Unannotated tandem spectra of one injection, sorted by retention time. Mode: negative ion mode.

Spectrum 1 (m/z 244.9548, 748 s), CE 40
142.9253 = 10000
244.9556 = 5132
143.9252 = 786
170.9371 = 200

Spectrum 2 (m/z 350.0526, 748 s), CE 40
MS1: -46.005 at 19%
302.3035 = 10000
218.0311 = 3623
341.0188 = 2515
144.8825 = 2505
76.9685 = 2328
63.8965 = 2072

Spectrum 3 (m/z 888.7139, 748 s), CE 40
632.3085 = 10000
71.2183 = 9102
194.3027 = 9033
198.8950 = 8647

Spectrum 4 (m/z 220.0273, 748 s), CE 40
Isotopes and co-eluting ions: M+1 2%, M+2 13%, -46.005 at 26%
220.0272 = 10000
89.0026 = 698
143.9249 = 450
117.9293 = 347
88.0059 = 326
202.8498 = 318
176.0203 = 271
118.9258 = 262
202.0151 = 228
119.9250 = 209

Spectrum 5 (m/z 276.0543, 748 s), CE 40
131.0139 = 10000
130.0175 = 6538
276.0551 = 4536
145.0302 = 3110
144.0335 = 2830
232.0482 = 2086
142.9256 = 1103
118.8614 = 897
261.8613 = 882
233.0457 = 871

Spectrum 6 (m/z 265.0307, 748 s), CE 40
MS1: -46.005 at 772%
133.0095 = 10000
265.0320 = 3040
131.0142 = 2153
221.0234 = 2101
142.9264 = 1023
247.0213 = 954
245.0233 = 848
129.9066 = 475

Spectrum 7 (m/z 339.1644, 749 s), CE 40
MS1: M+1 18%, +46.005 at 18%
339.1643 = 10000
183.0126 = 4785
302.2997 = 685
242.1859 = 517
117.1553 = 515

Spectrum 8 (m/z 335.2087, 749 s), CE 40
335.2087 = 10000
303.1832 = 5864
240.8581 = 1658
265.0485 = 1516
67.0131 = 1445
57.9315 = 1390

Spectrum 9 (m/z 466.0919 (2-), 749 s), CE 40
121.0304 = 10000
302.2971 = 4062
130.2091 = 4053
65.8802 = 3965
178.0275 = 3945
573.8710 = 3765
118.1000 = 3674
116.0245 = 3647
75.3544 = 3589
628.8143 = 3550

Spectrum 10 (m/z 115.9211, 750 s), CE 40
115.9210 = 10000
99.9261 = 3972
100.9262 = 107

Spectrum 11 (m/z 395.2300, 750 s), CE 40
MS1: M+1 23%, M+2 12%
59.0141 = 10000
302.3065 = 3972
329.0666 = 3447
80.9687 = 2903
367.3846 = 2842
106.8782 = 2578

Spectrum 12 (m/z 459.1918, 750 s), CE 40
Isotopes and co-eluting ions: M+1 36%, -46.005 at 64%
84.9897 = 10000
126.9558 = 9302
57.6986 = 9048
79.4140 = 8462
87.4096 = 8433
51.5194 = 8384
116.6309 = 8223

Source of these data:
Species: Mus musculus
Mass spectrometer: Thermo Q Exactive HF hybrid Orbitrap
Strain: FVB129 (wild-type control for FMR1)
Material: anterior cingulate cortex
Genotype: wild type
Sample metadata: treatment: WT; sample source: Anterior Cingulate Cortex; chromatography: Reversed phase; Thermo Hypersil GOLD aQ (100 x 2.1mm,1.9um)
Title: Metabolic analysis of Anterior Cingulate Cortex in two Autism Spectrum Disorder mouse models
